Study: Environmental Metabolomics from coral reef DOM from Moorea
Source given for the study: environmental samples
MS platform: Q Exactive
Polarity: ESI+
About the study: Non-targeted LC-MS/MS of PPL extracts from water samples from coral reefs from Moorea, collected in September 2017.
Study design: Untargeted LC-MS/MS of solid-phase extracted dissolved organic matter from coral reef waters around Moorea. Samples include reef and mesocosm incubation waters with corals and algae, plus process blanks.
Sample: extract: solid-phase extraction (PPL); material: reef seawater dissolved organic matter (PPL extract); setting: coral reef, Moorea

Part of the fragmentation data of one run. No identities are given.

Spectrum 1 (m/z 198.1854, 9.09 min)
Major: 83.0858 163.1484 181.1590 198.1855 | Moderate: 81.0702 97.1014 100.0758 107.0857 114.0916 121.1013

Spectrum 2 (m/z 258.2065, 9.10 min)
Major: 226.1805 | Moderate: 163.1483 180.1749 181.1589 | Minor: 81.0701 83.0857 95.0856 107.0856 173.1327 208.1698

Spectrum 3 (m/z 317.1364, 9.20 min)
Major: 317.1369 | Minor: 81.0702 83.0858 95.0858 107.0857 133.1015 135.0808 271.1700 299.1645 299.2019

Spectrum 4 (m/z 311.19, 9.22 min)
Major: 209.1174 237.1123 | Moderate: 255.1227 | Minor: 111.0441 153.0547 181.0496 181.1223 191.1067 293.1745

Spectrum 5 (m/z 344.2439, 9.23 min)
Major: 89.0598 121.0649 271.1541 | Moderate: 133.0861 165.0913 177.1277 209.1175 221.1539 230.2118 327.2169

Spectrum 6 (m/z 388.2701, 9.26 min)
Major: 89.0599 121.0649 133.0861 315.1805 371.2435 | Moderate: 147.0806 165.0913 177.1278 209.1175 221.1541

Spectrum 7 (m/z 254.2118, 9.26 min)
Major: 81.0701 95.0856 109.1013 | Moderate: 93.0700 107.0857 121.1013 135.1170 201.1640 237.1852 254.2119

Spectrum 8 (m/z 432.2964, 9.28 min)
Major: 89.0599 121.0650 133.0861 221.1542 | Moderate: 147.0806 165.0914 177.1126 177.1279 359.2072 415.2696

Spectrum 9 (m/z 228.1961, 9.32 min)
Major: 95.0855 109.1012 175.1482 | Moderate: 81.0700 83.0856 97.1012 119.0855 133.1012 147.1168 193.1587

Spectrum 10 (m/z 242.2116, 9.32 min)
Major: 242.2117 | Moderate: 81.0701 83.0857 95.0856 109.1013 175.1483 210.1855 225.1852 | Minor: 93.0700 133.1013

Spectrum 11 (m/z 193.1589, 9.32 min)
Major: 175.1484 193.1588 | Moderate: 81.0701 93.0700 95.0856 109.1013 119.0857 133.1013 147.1170 149.1327

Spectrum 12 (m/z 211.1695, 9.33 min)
Major: 95.0856 109.1013 175.1484 | Moderate: 81.0701 83.0857 93.0700 97.1013 119.0857 133.1013 193.1589

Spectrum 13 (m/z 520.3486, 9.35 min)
Major: 89.0599 133.0861 221.1542 | Moderate: 121.0649 147.0807 165.0910 177.1122 177.1278 265.1807 503.3253

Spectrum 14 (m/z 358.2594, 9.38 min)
Major: 133.1014 142.1229 151.1120 158.1179 | Moderate: 95.0857 109.1014 129.0912 141.0912 159.1019 183.1383

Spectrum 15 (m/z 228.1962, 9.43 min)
Major: 95.0856 109.1014 175.1484 | Moderate: 81.0701 83.0857 97.1013 119.0857 133.1013 193.1590 228.1962

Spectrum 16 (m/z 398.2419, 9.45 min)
Major: 398.2422 | Minor: 81.0701 93.0699 95.0857 107.0855 109.1015 119.0858 121.1012 214.1803 331.1908

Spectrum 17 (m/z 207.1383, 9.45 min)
Major: 107.0856 149.0963 | Moderate: 85.0650 95.0492 121.1013 131.0857 147.1170 189.1275 207.1382 | Minor: 111.0806

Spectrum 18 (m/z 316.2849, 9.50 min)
Major: 81.0701 83.0857 95.0857 97.1013 109.1013 245.2267 263.2371 | Moderate: 111.1170 123.1170 133.1013

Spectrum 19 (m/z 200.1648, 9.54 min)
Major: 81.0701 85.0650 95.0857 147.1170 | Moderate: 105.0701 119.0857 121.1013 123.1170 165.1277 183.1382

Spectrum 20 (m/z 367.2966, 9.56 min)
Major: 154.1229 171.1494 | Minor: 95.0856 107.0858 109.1013 119.0856 121.1011 133.1014 137.0966 349.2859

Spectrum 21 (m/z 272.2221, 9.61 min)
Major: 240.1960 | Moderate: 95.0856 121.1013 177.1640 194.1905 | Minor: 81.0701 135.1169 187.1483 195.1745 222.1855

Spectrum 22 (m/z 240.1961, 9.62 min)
Major: 194.1906 240.1962 | Moderate: 81.0701 83.0858 95.0856 97.1013 109.1013 121.1014 138.1280 177.1641

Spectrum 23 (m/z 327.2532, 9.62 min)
Major: 85.1014 113.0962 277.2162 | Moderate: 95.0856 98.9843 121.1013 139.1119 183.1382 295.2267 309.2429

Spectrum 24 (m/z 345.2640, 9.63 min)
Major: 113.0962 277.2163 295.2268 | Moderate: 81.0702 85.1014 95.0856 107.0857 121.1013 139.1120 309.2429

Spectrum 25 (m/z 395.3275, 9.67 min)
Major: 210.1856 363.3012 | Moderate: 227.2121 329.2477 346.2747 | Minor: 81.0702 196.1698 328.2636 345.2908 395.3259

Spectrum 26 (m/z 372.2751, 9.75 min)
Major: 109.1013 133.1013 151.1119 156.1385 172.1334 | Moderate: 129.0911 139.1118 155.1068 173.1174 183.1381

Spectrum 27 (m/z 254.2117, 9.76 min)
Major: 81.0702 95.0856 109.1014 121.1013 135.1170 201.1640 222.1856 | Moderate: 83.0858 107.0857 219.1751

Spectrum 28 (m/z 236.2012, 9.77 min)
Major: 81.0702 83.0858 95.0856 97.1013 121.1013 135.1169 163.1484 198.1854 201.1640 236.1987

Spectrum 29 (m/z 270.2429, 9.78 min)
Major: 81.0702 83.0858 95.0857 97.1013 109.1013 111.1170 123.1170 217.1956 | Moderate: 235.2060 270.2438

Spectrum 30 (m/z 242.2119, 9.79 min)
Major: 81.0701 95.0856 97.1013 109.1013 189.1640 | Moderate: 83.0857 123.1169 133.1013 207.1747 242.2118

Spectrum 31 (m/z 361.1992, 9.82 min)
Major: 361.1996 | Minor: 81.0702 95.0858 105.0697 107.0855 109.1014 121.1015 129.0186 283.1703 329.1755

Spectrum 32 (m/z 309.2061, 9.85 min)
Major: 115.0391 193.1225 221.1175 281.2111 | Moderate: 133.1013 137.0598 165.0548 175.1119 179.1068 253.1435

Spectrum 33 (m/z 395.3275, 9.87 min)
Major: 210.1856 363.3012 | Moderate: 154.1229 171.1494 227.2123 328.2638 345.2903 346.2748 | Minor: 196.1699 329.2479

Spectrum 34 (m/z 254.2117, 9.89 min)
Major: 81.0701 95.0856 109.1014 | Moderate: 83.0858 100.1122 107.0858 121.1014 135.1168 201.1640 237.1854

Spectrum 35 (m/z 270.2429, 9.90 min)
Major: 85.1013 95.0856 113.0963 217.1958 | Moderate: 81.0701 83.0858 97.1013 107.0858 109.1014 235.2058

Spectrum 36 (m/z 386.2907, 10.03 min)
Major: 133.1013 151.1119 186.1490 | Moderate: 81.0701 109.1013 129.0911 170.1541 183.1382 187.1330 201.1487

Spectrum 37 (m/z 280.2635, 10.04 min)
Major: 81.0701 95.0856 109.1013 245.2266 263.2370 | Moderate: 83.0857 97.1013 123.1169 133.1013 280.2637

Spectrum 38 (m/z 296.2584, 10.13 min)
Major: 81.0701 95.0856 279.2318 | Moderate: 99.0805 109.1012 121.1012 123.1168 147.1169 261.2213 296.2590

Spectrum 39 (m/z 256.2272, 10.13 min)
Major: 81.0701 95.0856 97.1013 109.1013 203.1797 | Moderate: 83.0857 111.1169 121.1013 221.1903 256.2274

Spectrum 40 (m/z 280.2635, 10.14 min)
Major: 81.0701 95.0856 109.1013 245.2265 263.2370 | Moderate: 83.0857 97.1013 123.1169 133.1013 280.2628

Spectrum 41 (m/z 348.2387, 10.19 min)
Major: 111.0442 143.0704 161.0811 | Moderate: 101.0598 115.0755 121.1012 129.0547 139.1119 171.1382 317.1962

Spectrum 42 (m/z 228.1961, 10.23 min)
Major: 95.0855 109.1012 175.1482 | Moderate: 81.0700 83.0857 97.1012 119.0855 133.1012 193.1587 228.1959

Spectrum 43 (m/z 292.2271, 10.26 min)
Major: 137.0963 275.2007 | Moderate: 81.0701 93.0700 95.0856 123.0806 149.0963 151.1119 177.1277 191.1432

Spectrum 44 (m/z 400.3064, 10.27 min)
Major: 133.1013 151.1119 183.1382 200.1647 | Moderate: 81.0701 109.1013 129.0911 184.1698 201.1486 202.1802

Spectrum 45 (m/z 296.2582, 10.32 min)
Major: 81.0701 95.0856 261.2214 279.2318 | Moderate: 107.0857 109.1013 121.1013 135.1170 155.1431 243.2109

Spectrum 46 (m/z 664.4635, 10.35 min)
Major: 89.0598 133.0861 | Moderate: 87.0442 121.0650 147.0806 165.0913 177.1127 233.1904 277.2162 647.4378

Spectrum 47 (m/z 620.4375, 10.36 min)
Major: 89.0599 133.0861 | Moderate: 87.0442 121.0649 147.0806 165.0913 177.1126 233.1902 277.2162 603.4120

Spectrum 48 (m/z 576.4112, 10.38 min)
Major: 89.0599 133.0861 | Moderate: 87.0442 121.0649 165.0913 177.1127 233.1904 277.2162 447.2592 559.3852

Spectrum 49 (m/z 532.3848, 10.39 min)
Major: 89.0599 133.0861 | Moderate: 121.0650 147.0806 165.0913 177.1126 233.1903 277.2163 403.2333 515.3586

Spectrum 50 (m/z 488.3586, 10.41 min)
Major: 89.0599 121.0649 133.0861 359.2069 | Moderate: 165.0912 177.1126 209.1174 233.1903 277.2162 471.3322

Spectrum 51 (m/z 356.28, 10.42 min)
Major: 121.0648 165.0912 227.1281 | Moderate: 89.0598 133.0860 | Minor: 93.0699 95.0492 139.0754 147.0806 209.1173

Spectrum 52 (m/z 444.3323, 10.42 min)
Major: 89.0599 121.0649 315.1804 | Moderate: 133.0860 165.0912 209.1175 233.1903 277.2162 427.3058 | Minor: 147.0806

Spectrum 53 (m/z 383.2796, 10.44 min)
Major: 89.0599 121.0650 165.0914 271.1543 | Moderate: 93.0700 133.0861 209.1175 | Minor: 147.0807 233.1905 277.2167

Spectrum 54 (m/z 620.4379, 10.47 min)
Major: 89.0599 133.0861 | Moderate: 87.0443 121.0650 147.0807 165.0913 177.1128 233.1904 277.2162 603.4125

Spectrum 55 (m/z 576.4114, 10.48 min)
Major: 89.0599 133.0862 | Moderate: 121.0650 147.0807 165.0914 177.1128 233.1904 277.2164 447.2591 559.3853

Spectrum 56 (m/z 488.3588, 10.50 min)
Major: 89.0598 121.0649 133.0861 165.0913 359.2070 | Moderate: 177.1127 209.1175 233.1903 277.2162 471.3323

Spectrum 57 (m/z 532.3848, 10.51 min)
Major: 89.0599 133.0861 | Moderate: 121.0649 147.0806 165.0913 177.1127 233.1903 277.2162 403.2333 515.3585

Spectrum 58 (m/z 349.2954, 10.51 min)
Major: 89.0599 | Moderate: 85.1014 133.0861 195.1230 | Minor: 97.1014 99.1170 107.0704 151.0967 177.1124 349.2937

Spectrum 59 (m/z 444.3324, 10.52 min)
Major: 89.0599 121.0650 133.0861 315.1806 | Moderate: 165.0913 209.1175 233.1904 277.2162 427.3061 | Minor: 147.0806

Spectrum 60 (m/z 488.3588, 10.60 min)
Major: 89.0599 121.0650 133.0861 165.0914 359.2073 | Moderate: 177.1126 209.1176 233.1903 277.2164 471.3326
